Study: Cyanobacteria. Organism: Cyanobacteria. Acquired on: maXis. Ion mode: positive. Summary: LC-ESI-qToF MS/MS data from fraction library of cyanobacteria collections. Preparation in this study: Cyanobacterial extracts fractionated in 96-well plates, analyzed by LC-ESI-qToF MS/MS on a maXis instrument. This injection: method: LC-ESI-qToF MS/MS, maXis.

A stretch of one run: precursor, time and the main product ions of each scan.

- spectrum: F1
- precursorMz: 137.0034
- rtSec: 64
m/z (Th)	RA
90.0067	5
95.0256	5
97.9948	100
99.9938	5
100.0105	6
104.9921	4
105.9794	5
106.9796	5
107.0002	69
107.9989	10
108.9980	6
109.0135	9
110.0103	5
110.9957	7
114.9868	6
116.0061	42
119.0089	5
123.9910	6
124.0239	4
125.0077	5
129.0120	6
135.0436	5
$$$$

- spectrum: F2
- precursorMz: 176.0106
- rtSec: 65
m/z (Th)	RA
90.0747	3
97.9951	69
99.9909	7
100.0790	5
101.0035	23
107.0008	62
107.9983	8
108.9961	6
115.0218	4
116.0049	32
117.0072	4
118.0028	6
120.0053	4
125.0100	5
130.9940	5
137.0017	100
137.0889	4
138.0019	9
139.0134	4
140.0088	4
146.0065	33
157.0176	4
$$$$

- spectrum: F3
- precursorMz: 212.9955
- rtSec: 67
m/z (Th)	RA
79.0801	6
89.9784	7
90.9827	6
97.9944	61
102.0097	7
107.0002	15
107.9982	14
116.0070	8
119.0067	5
125.9843	5
134.0717	7
134.9535	6
137.0014	100
137.9992	7
144.0112	7
146.0075	49
147.0073	6
155.0115	6
169.0405	6
170.9868	6
176.0073	15
177.0049	8
$$$$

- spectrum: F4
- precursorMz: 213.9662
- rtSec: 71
m/z (Th)	RA
90.9855	6
97.8792	4
97.9958	38
98.9952	5
99.9915	5
101.0059	5
106.9733	5
107.0005	38
109.0064	6
109.0625	4
116.0083	6
117.0024	5
129.9897	5
135.0518	4
137.0023	100
138.0033	9
146.0072	66
147.0034	9
148.0007	4
176.0123	22
177.0061	4
195.9206	4
$$$$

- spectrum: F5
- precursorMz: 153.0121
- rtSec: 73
m/z (Th)	RA
51.0645	7
97.9968	100
101.0110	6
102.9292	9
105.9818	7
106.9997	48
107.9988	11
109.0113	9
113.9664	21
114.0039	15
114.9982	7
116.0046	18
123.0081	39
124.0304	13
125.0121	7
131.0150	7
134.9780	9
137.0019	24
138.0069	7
143.9801	14
146.0051	14
150.9506	21
$$$$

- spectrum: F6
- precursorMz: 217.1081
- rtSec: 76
m/z (Th)	RA
97.9942	29
98.9909	6
99.9981	7
100.9910	5
106.9995	26
116.0039	8
125.0097	5
133.8988	5
134.9557	7
137.0023	100
138.0020	30
139.0003	13
140.9961	7
145.9810	5
146.0073	26
147.0056	15
148.0031	5
176.0085	14
177.0114	5
178.0072	5
178.9470	8
217.1046	15
$$$$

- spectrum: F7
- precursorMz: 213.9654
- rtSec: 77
m/z (Th)	RA
97.9955	36
98.9926	7
102.9506	4
106.9997	24
108.9940	5
110.9946	5
116.0037	20
117.0025	6
134.9812	4
136.9748	5
137.0015	100
138.0018	17
138.0928	5
141.0601	6
146.0080	57
147.0070	6
176.0086	30
177.0063	4
$$$$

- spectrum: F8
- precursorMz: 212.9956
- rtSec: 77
m/z (Th)	RA
90.9837	5
97.9961	14
98.0349	5
98.0704	4
107.0006	27
108.0003	6
108.9940	6
116.0052	9
134.1478	5
134.9812	5
135.0519	5
136.0586	5
137.0017	100
137.9986	15
145.9282	5
146.0066	63
147.0058	5
152.0964	5
158.0142	5
167.0204	5
176.0088	25
177.0057	5
$$$$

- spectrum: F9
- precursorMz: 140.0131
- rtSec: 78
m/z (Th)	RA
89.9784	8
90.9819	8
97.9951	100
98.9908	8
99.0445	9
99.9855	8
100.0074	9
101.0031	19
107.0010	87
107.9952	22
108.9983	7
110.0094	28
115.0060	11
116.0055	90
117.0047	15
119.9203	9
120.0096	9
120.9997	7
121.0406	9
122.9844	8
124.9855	9
128.0118	7
$$$$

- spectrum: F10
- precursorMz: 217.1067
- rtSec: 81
m/z (Th)	RA
91.9829	7
97.9952	31
103.0312	7
106.9993	46
108.0006	8
116.0048	32
134.9602	8
137.0016	100
138.0013	19
138.9961	23
140.0063	8
140.1018	8
140.9960	7
146.0068	45
146.0554	6
147.0077	22
165.1299	8
176.0053	18
176.9424	7
177.0039	12
181.0616	8
217.1058	13
$$$$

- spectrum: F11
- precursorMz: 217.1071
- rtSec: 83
m/z (Th)	RA
97.9940	18
98.9908	8
99.9891	8
106.9990	33
107.9988	7
108.9990	7
116.0052	11
129.9941	7
130.0350	7
136.8535	8
137.0030	100
138.0009	19
138.0622	7
138.9966	16
146.0084	53
147.0064	24
148.0025	7
176.0088	35
176.9488	9
177.0079	12
178.9529	11
217.1068	18
$$$$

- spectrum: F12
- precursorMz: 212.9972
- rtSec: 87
m/z (Th)	RA
81.9138	6
90.9761	6
95.0509	8
97.9945	30
98.9910	9
106.9995	45
116.0034	8
116.9315	6
118.9459	6
129.9943	8
135.0523	13
136.8374	6
137.0020	100
137.1286	9
138.0001	13
141.0531	10
144.0542	6
146.0061	54
156.1062	7
175.9619	7
176.0072	30
183.9659	6
$$$$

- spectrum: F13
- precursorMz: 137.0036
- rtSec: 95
m/z (Th)	RA
90.9855	5
90.9987	5
97.9949	100
98.9920	7
99.9904	5
106.9763	4
106.9994	67
107.9980	6
108.9929	5
111.9938	5
116.0043	28
117.0035	5
117.9969	4
118.0121	4
120.0532	5
124.0083	5
126.0154	6
127.9937	4
131.9987	5
134.9163	4
$$$$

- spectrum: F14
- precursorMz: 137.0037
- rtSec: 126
m/z (Th)	RA
89.9766	5
90.9822	10
97.9962	100
98.9916	4
99.1278	5
99.9924	6
107.0008	73
107.9990	6
110.9937	10
114.9877	5
115.9716	4
116.0057	40
116.9320	5
117.9972	4
118.9503	5
120.0643	6
121.0369	5
122.9712	4
123.0758	5
125.0112	10
135.1201	4
137.0028	4
$$$$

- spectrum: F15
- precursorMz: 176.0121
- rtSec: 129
m/z (Th)	RA
90.9818	11
96.0703	9
97.9946	76
98.9941	11
99.8940	6
99.9915	5
100.0791	6
101.0047	15
105.9794	5
107.0001	87
108.0030	11
116.0055	35
121.0410	6
125.0117	7
129.0385	5
133.0528	5
133.9865	7
134.9637	7
137.0025	100
138.9981	7
146.0058	33
151.9197	5
$$$$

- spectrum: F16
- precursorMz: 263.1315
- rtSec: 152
m/z (Th)	RA
95.9396	10
107.0021	9
125.0989	9
136.9956	9
137.9360	9
143.0168	10
147.1182	8
153.0437	11
171.1219	10
183.0470	23
183.1004	21
184.0250	8
184.9632	9
186.9523	26
188.0234	10
201.9698	10
211.2177	9
219.9323	10
221.9605	9
235.0828	10
244.0931	10
261.1327	100
$$$$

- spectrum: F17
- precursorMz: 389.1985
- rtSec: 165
m/z (Th)	RA
136.9754	17
179.0291	11
184.0840	10
198.0402	10
203.0687	9
214.9858	16
230.1588	9
246.0430	10
249.1025	10
266.0483	9
279.0854	9
280.0538	10
280.0971	11
293.3199	9
310.9702	23
311.1117	13
341.0717	11
355.1245	10
371.1740	9
373.1963	18
387.1655	11
389.1927	100
$$$$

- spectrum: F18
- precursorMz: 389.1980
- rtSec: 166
m/z (Th)	RA
136.0721	48
137.9614	44
151.0130	48
161.0580	61
165.0197	47
183.0581	47
195.1004	98
243.1390	45
265.0547	43
281.0739	50
285.0519	43
299.0674	45
301.1326	43
305.1035	43
308.1530	43
312.0291	48
331.0558	51
341.1368	52
346.2062	44
373.2003	73
374.1456	43
387.1735	100
$$$$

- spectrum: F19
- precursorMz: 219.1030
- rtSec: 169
m/z (Th)	RA
57.9390	4
78.9120	5
84.8982	5
97.0383	6
111.1173	4
113.0347	4
115.0762	19
125.0589	6
128.0614	6
133.0873	14
139.0439	4
140.0596	5
141.1097	4
160.1151	8
161.0924	4
166.0495	5
168.0379	4
173.0767	4
178.9432	6
179.0669	5
217.1031	6
219.0997	100
$$$$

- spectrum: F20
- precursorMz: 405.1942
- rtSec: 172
m/z (Th)	RA
109.0624	4
177.0878	19
219.0564	4
234.0860	6
241.1024	4
263.0920	5
273.1148	3
275.1265	4
275.1567	6
287.0878	5
289.1055	55
290.1104	8
291.1158	5
294.1612	5
355.1549	5
357.1120	3
369.1670	5
373.1573	5
387.1755	9
389.1880	3
403.1754	14
405.1896	100
$$$$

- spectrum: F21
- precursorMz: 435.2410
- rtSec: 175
m/z (Th)	RA
157.0599	15
177.0891	15
231.0691	15
233.1140	13
241.1038	21
257.1292	19
264.1326	19
267.0813	14
281.0916	20
282.0952	14
294.1638	14
309.0865	25
319.1518	49
320.1575	15
355.1313	19
383.1243	48
415.1461	19
415.2539	13
417.2249	30
433.2233	18
433.2591	31
435.2348	100
$$$$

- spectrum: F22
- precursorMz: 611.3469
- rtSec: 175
m/z (Th)	RA
135.0505	12
159.0742	16
193.0860	14
199.1290	12
241.1091	17
257.1258	41
258.1261	17
272.1115	12
279.0695	12
304.1906	12
309.1677	12
321.1718	16
339.1702	16
346.1742	15
365.1982	18
374.1873	15
377.1893	22
391.2095	14
392.2797	13
479.2592	14
609.3152	29
611.3397	100
$$$$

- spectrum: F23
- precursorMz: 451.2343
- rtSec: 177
m/z (Th)	RA
147.0819	13
164.0805	13
181.0436	17
185.0767	16
199.0249	15
239.1680	12
241.1027	12
252.1283	21
273.1136	14
319.1535	53
320.1603	15
321.1274	12
335.1443	43
399.1404	15
403.2124	13
417.1945	16
419.2022	14
433.2172	22
433.2630	14
449.1817	38
449.2515	29
451.2283	100
$$$$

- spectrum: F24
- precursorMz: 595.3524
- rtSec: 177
m/z (Th)	RA
146.0747	10
182.0835	10
189.0921	14
193.0840	10
195.1007	10
197.1314	11
219.0983	10
245.1164	14
263.1243	19
275.0948	17
279.1546	16
295.1555	11
347.1797	11
361.1960	11
377.1866	13
445.2502	13
479.2685	12
563.3098	10
592.3040	13
593.2805	11
593.3271	15
595.3448	100
$$$$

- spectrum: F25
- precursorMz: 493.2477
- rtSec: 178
m/z (Th)	RA
235.0992	10
243.0775	10
245.1236	8
255.1230	14
261.1126	17
263.1195	13
273.1203	10
279.1219	9
293.1041	13
317.1359	12
323.0735	10
371.1750	9
377.1567	22
377.1902	9
401.1965	9
418.2021	10
431.2020	10
447.1673	9
461.2184	15
476.2491	8
491.2258	38
493.2431	100
$$$$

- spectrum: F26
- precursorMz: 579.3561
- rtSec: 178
m/z (Th)	RA
153.0945	9
233.1072	10
235.0966	13
245.1215	13
261.1440	9
263.1602	11
277.1419	14
282.1751	12
295.1494	14
347.2144	10
348.2238	9
351.2105	11
359.2006	9
363.2119	11
400.1034	9
429.2600	12
463.1034	9
513.3319	14
515.3326	9
576.3325	10
577.3354	47
579.3492	100
$$$$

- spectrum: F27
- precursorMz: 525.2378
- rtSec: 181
m/z (Th)	RA
119.0892	8
145.1017	12
202.0945	7
209.0743	7
211.1340	8
255.1153	9
279.0896	7
293.1020	30
303.1226	12
309.0887	8
319.1179	9
345.1309	19
390.1539	9
393.1554	23
394.1521	11
477.2066	21
478.2173	13
491.2253	9
522.2736	9
523.2652	9
523.2952	8
525.2309	100
$$$$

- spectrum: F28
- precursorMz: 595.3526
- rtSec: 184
m/z (Th)	RA
161.0566	5
193.0818	2
221.1203	2
261.1080	5
263.1620	4
277.1418	2
281.1364	2
291.1930	2
293.1370	2
321.1673	2
327.1526	3
363.2150	4
393.1883	6
429.2624	3
445.2514	2
463.2635	8
464.2732	2
559.3308	2
561.3381	12
562.3449	3
593.3288	20
595.3462	100
$$$$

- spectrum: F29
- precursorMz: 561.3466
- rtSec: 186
m/z (Th)	RA
133.0433	12
149.0726	11
245.1141	18
257.1340	19
261.1110	26
261.1449	31
274.0813	11
275.0772	11
296.1870	12
299.1228	15
299.1985	12
315.1506	13
327.1510	24
333.1676	12
339.2027	15
355.1812	15
365.1734	14
429.2596	21
445.2483	16
529.3062	13
559.3187	31
561.3397	100
$$$$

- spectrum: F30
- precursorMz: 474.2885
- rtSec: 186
m/z (Th)	RA
145.1028	22
149.0576	17
161.0581	16
171.1205	15
205.1060	16
233.1155	14
247.1343	19
251.0623	14
255.1247	19
257.1130	16
258.1100	14
261.1088	25
275.1630	17
277.1373	14
301.1444	29
358.1989	37
361.1639	86
362.1671	18
415.2074	14
445.2206	27
456.2740	20
474.2813	100
$$$$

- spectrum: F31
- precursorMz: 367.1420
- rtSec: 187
m/z (Th)	RA
105.0687	39
137.0560	18
149.0981	16
159.0747	31
161.1010	26
165.0735	17
169.0996	18
177.1257	28
199.1124	19
205.1229	24
257.1421	18
277.1465	33
283.1400	18
289.1378	26
289.1823	19
292.1574	23
297.1194	18
309.2127	17
347.1832	25
348.1943	21
349.2048	22
365.1930	100
$$$$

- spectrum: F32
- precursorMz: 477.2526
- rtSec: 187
m/z (Th)	RA
233.1140	19
241.1082	22
261.1104	37
291.1205	34
301.1400	39
302.1395	15
303.0612	14
306.1433	14
307.1130	23
358.1953	24
359.1886	27
361.1630	100
362.1676	28
380.1468	14
385.1998	17
399.2109	19
401.2305	18
445.2176	40
459.2338	24
474.2830	50
475.2339	23
475.2869	66
$$$$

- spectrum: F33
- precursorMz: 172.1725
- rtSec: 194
m/z (Th)	RA
91.0595	9
93.0722	8
102.0929	13
111.0438	11
115.0493	6
117.0734	9
127.0093	7
127.0728	14
129.0661	10
131.0865	8
133.0640	7
141.0668	15
143.0830	9
147.0095	8
152.0471	8
153.0869	10
157.0996	7
163.1120	14
170.1054	7
172.1705	100
$$$$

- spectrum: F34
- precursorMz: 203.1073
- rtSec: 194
m/z (Th)	RA
105.0709	48
136.0328	53
137.0604	47
143.0905	46
144.0946	81
145.1047	50
147.1157	69
148.9900	50
151.0132	53
152.0642	48
153.0820	100
157.1008	43
159.1217	46
162.9706	57
163.1080	48
170.0846	54
178.0694	48
179.0827	50
179.1093	49
184.0708	49
185.1010	52
201.1278	44
$$$$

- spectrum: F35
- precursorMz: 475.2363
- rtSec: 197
m/z (Th)	RA
131.0840	29
139.0461	20
149.0542	35
157.0981	21
177.0914	20
217.0815	27
291.1220	25
293.1295	28
301.1463	25
305.3822	19
331.1844	25
346.0176	31
361.1642	100
375.1884	25
385.2072	29
399.1543	24
401.1938	23
415.2156	20
443.2063	22
445.2284	62
473.2198	20
473.3446	20
$$$$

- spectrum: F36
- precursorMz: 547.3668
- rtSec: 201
m/z (Th)	RA
209.0968	12
217.0683	11
234.0826	12
261.1504	16
263.1602	11
271.1869	14
309.0971	12
313.1749	12
323.1461	11
345.2079	15
378.1343	11
413.2584	18
415.2781	15
417.2213	16
431.2750	11
442.2074	12
493.1483	12
513.3438	16
545.2624	14
545.3023	14
545.3469	43
547.3597	100
$$$$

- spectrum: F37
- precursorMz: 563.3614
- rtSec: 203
m/z (Th)	RA
143.0906	10
161.0987	9
193.1206	11
223.1404	9
229.1207	34
230.1251	21
261.1463	10
288.1995	10
290.1726	9
295.1354	10
308.1954	9
309.1647	19
313.1310	9
331.2278	20
361.1982	14
371.1825	11
375.2451	10
429.2744	11
431.2755	15
560.3208	14
561.3357	68
563.3569	100
$$$$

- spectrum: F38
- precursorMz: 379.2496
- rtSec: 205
m/z (Th)	RA
91.0556	15
109.0622	11
132.0899	11
133.1098	9
143.0847	9
145.0636	10
166.1030	9
187.1562	8
191.1360	9
200.1104	8
207.1329	11
209.1151	12
209.1540	8
229.0973	8
242.1346	8
262.1526	12
271.1629	11
303.1546	19
359.2249	8
377.1890	15
377.2309	22
379.2454	100
$$$$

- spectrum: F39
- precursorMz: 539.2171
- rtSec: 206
m/z (Th)	RA
112.9897	62
123.0434	60
147.0163	64
147.1201	61
153.0298	58
159.1137	80
184.9976	60
189.0846	62
215.1457	63
225.0840	60
232.1222	62
251.2206	60
267.1147	60
291.1352	60
341.1152	74
363.1512	58
375.1438	100
382.2246	65
384.6604	60
497.3183	65
510.2083	62
523.3051	65
$$$$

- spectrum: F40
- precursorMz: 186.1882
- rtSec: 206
m/z (Th)	RA
93.0707	11
100.0309	8
105.9789	8
109.0662	8
114.9834	25
115.0576	10
116.1089	30
118.9106	8
119.0040	8
129.0673	11
131.0829	9
135.0407	8
137.0347	8
139.1114	9
142.0739	9
142.9949	9
144.9854	9
145.9828	9
146.9897	10
163.0719	9
175.0146	9
186.1848	100
$$$$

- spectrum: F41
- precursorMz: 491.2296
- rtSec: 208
m/z (Th)	RA
122.1047	11
135.0823	12
163.0708	24
207.1683	11
217.1570	15
220.0484	10
277.1764	10
316.1694	11
337.1229	10
359.1460	14
361.1617	20
383.1876	17
385.2723	14
411.1508	13
457.1802	19
473.1991	11
473.3192	11
488.2448	13
489.2092	46
489.3156	15
489.3667	12
491.2224	100
$$$$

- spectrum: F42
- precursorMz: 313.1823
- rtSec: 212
m/z (Th)	RA
116.0012	43
119.0846	44
121.0648	56
145.1011	83
149.0628	48
149.0959	54
151.0278	70
151.1158	92
183.1160	61
187.0910	71
196.0893	43
207.1015	50
209.1241	77
213.1266	46
226.0817	44
253.1175	43
265.1696	45
275.2021	92
293.2087	100
294.2099	57
297.1865	72
311.1612	64
$$$$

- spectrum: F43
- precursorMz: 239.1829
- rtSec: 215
m/z (Th)	RA
48.9576	10
114.0270	10
115.0429	16
125.9841	11
129.0751	10
135.0781	12
143.0881	11
148.0683	11
157.0808	10
157.1046	12
162.9737	100
167.0783	11
169.1104	13
180.9857	19
183.1192	18
195.1150	13
195.1360	11
196.0854	14
198.0209	10
218.0990	10
225.0429	11
239.1796	14
$$$$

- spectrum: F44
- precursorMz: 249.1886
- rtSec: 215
m/z (Th)	RA
103.0595	13
107.0844	34
121.1016	32
134.1067	18
135.1152	17
145.1044	15
147.1177	27
149.1334	26
157.0986	14
163.1171	18
169.0041	12
169.0712	13
179.0933	14
187.0748	12
189.1645	16
190.1771	12
194.0420	12
203.1865	13
213.1633	19
236.1243	13
247.1242	13
249.1848	100
$$$$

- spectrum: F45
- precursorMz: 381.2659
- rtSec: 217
m/z (Th)	RA
135.0803	46
161.0883	36
173.0117	36
173.0991	37
181.0828	40
191.0782	34
195.1132	54
245.1510	36
249.1779	53
252.1714	35
275.0901	44
287.1302	67
298.1026	36
301.1430	37
303.1533	73
305.1740	65
315.1539	51
343.1616	38
347.1791	60
348.1866	42
379.1964	85
379.2450	100
$$$$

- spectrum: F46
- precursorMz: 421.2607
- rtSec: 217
m/z (Th)	RA
125.1009	37
157.0994	50
159.1205	36
161.0958	36
163.1027	36
181.0534	49
187.0800	39
197.0948	36
207.1844	40
210.1167	41
213.1016	42
216.0695	43
216.9979	39
289.1119	35
338.2390	41
346.1787	42
375.7202	41
383.6546	37
405.2745	43
411.1896	40
419.2043	100
419.2406	88
$$$$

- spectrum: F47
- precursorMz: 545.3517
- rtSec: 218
m/z (Th)	RA
121.1012	57
125.1009	27
145.0372	31
147.1179	27
149.0603	26
175.1105	28
193.0795	34
266.0355	29
274.1535	28
275.1549	37
277.1515	43
281.1741	26
289.1796	43
295.1656	38
301.1741	28
327.1889	27
330.1729	26
339.1892	26
370.2315	32
387.2592	36
413.2729	30
543.3284	100
$$$$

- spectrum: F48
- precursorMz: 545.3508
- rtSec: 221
m/z (Th)	RA
55.9908	12
135.0789	11
174.0819	11
179.1096	11
183.0868	13
239.1867	12
271.1145	12
307.1849	13
327.1886	15
331.2740	11
343.1875	12
344.1919	17
378.2330	11
404.1539	11
418.1208	13
422.5194	11
433.7284	11
527.3465	17
528.3262	11
529.3588	12
543.3336	42
545.3448	100
$$$$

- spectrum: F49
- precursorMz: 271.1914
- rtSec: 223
m/z (Th)	RA
105.0695	8
121.1021	7
135.0830	8
144.1639	7
149.0976	7
157.0498	9
157.0968	7
158.1016	7
165.9109	9
169.0965	8
190.2101	7
192.0971	7
200.1214	8
210.1055	10
223.2076	9
226.0861	7
232.0835	8
247.0497	8
251.0921	11
252.2034	7
263.1449	7
271.1878	100
$$$$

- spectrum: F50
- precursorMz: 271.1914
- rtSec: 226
m/z (Th)	RA
105.0707	17
107.0884	9
111.1191	11
133.0654	11
134.9794	10
141.0678	10
148.1214	10
158.1039	10
167.0423	11
185.1345	20
197.1060	10
213.1249	10
214.0382	10
223.1318	9
225.0695	9
230.2555	11
233.0514	12
251.1958	11
262.1511	10
269.1315	15
269.2010	19
271.1878	100
$$$$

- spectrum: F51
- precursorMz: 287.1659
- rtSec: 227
m/z (Th)	RA
121.0996	8
137.0958	6
139.0509	6
143.0820	7
147.0917	9
149.1019	9
156.1060	7
172.0657	7
193.1337	8
198.0836	7
211.0606	7
212.0777	7
241.1387	15
243.1364	7
249.1848	9
252.1214	7
267.1963	11
269.1451	7
271.1731	6
282.7822	7
285.1833	7
287.1618	100
$$$$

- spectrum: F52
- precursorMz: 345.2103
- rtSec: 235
m/z (Th)	RA
105.0694	9
121.1021	11
133.1030	9
147.1180	9
149.0896	18
149.9926	9
152.0691	9
184.1247	9
208.0708	9
209.1179	16
211.1568	9
219.1377	11
237.1744	11
247.1690	13
258.1324	9
271.1675	10
284.1490	11
303.1475	10
309.2323	9
325.2164	12
343.2324	9
345.2067	100
$$$$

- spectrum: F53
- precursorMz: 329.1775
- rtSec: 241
m/z (Th)	RA
74.9910	62
91.0558	58
115.0580	59
121.1032	71
124.9921	78
131.0857	88
154.0144	57
155.0882	59
167.0949	55
179.0704	54
193.1254	100
199.0952	57
201.0856	60
207.0732	58
219.0684	73
223.1334	56
269.1648	65
273.1684	59
275.0874	57
275.2007	57
310.7058	57
320.1538	56
$$$$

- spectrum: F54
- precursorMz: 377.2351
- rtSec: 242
m/z (Th)	RA
127.0340	2
131.0852	2
153.0886	2
155.1064	2
173.0695	2
180.0796	2
183.1169	2
200.7808	2
220.1229	2
248.0768	2
253.1501	2
271.1731	2
293.1295	2
306.1652	2
307.1620	2
311.0916	2
315.1932	2
339.1972	2
341.2108	2
360.2261	3
375.2149	47
377.2302	100
$$$$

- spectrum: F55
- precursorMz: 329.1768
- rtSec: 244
m/z (Th)	RA
53.9120	13
129.0632	14
136.9024	14
149.0290	14
159.0866	21
159.1142	21
161.0986	13
165.0941	18
171.1088	17
173.1350	15
183.1189	13
185.0956	16
195.0773	23
195.9985	15
237.1623	15
254.1701	14
269.1483	16
286.1782	22
309.1674	22
311.2306	23
327.1961	18
329.1728	100
$$$$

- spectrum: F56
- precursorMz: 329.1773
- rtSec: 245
m/z (Th)	RA
109.1000	10
110.0583	8
128.0366	6
129.0723	7
150.1343	6
159.1139	7
171.1143	6
175.0733	7
175.1155	6
186.1045	9
187.1731	8
197.1010	6
199.1021	6
201.1281	9
205.0136	6
211.1110	6
223.0682	7
286.1895	7
288.1525	7
311.2370	7
313.0011	6
329.1744	100
$$$$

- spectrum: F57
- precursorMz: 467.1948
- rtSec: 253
m/z (Th)	RA
137.0561	5
173.1350	6
177.0960	6
195.0629	14
233.1195	5
241.0707	5
251.1495	5
263.1270	5
272.1736	6
279.1291	6
281.1035	8
293.1447	9
309.2618	6
318.1589	6
323.2699	5
377.1989	6
381.1914	6
382.6539	6
412.3048	7
435.3042	7
465.2834	22
467.1885	100
$$$$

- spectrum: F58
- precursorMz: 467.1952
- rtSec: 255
m/z (Th)	RA
107.0824	68
153.0910	81
168.0816	65
171.1167	68
174.1027	68
178.1039	64
181.1194	67
182.1345	79
195.0611	67
197.1342	72
208.1140	73
233.1946	64
237.1274	65
283.7769	72
291.1680	100
295.1266	97
314.1461	77
324.1617	88
381.1519	87
424.1897	67
429.3908	71
465.2855	87
$$$$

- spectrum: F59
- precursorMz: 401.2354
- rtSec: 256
m/z (Th)	RA
147.0794	8
169.1048	7
173.0799	9
178.1038	7
193.0543	13
217.1609	7
230.1711	10
238.1286	8
271.0698	19
301.1259	8
302.1768	10
305.1459	8
313.1390	12
323.1502	8
323.2184	7
350.1877	8
353.1997	9
369.1718	8
383.1441	9
384.3257	7
399.2156	30
401.2324	100
$$$$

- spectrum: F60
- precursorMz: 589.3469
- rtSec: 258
m/z (Th)	RA
121.0256	4
135.0775	7
163.0090	4
165.0927	4
171.1201	4
178.0956	17
191.1094	6
193.0535	5
195.1003	5
219.0999	29
220.1087	6
289.1768	6
290.1851	8
305.1410	18
306.1433	6
307.1891	100
308.1919	20
309.1969	6
323.1531	8
324.1580	5
331.1580	4
336.2040	4
$$$$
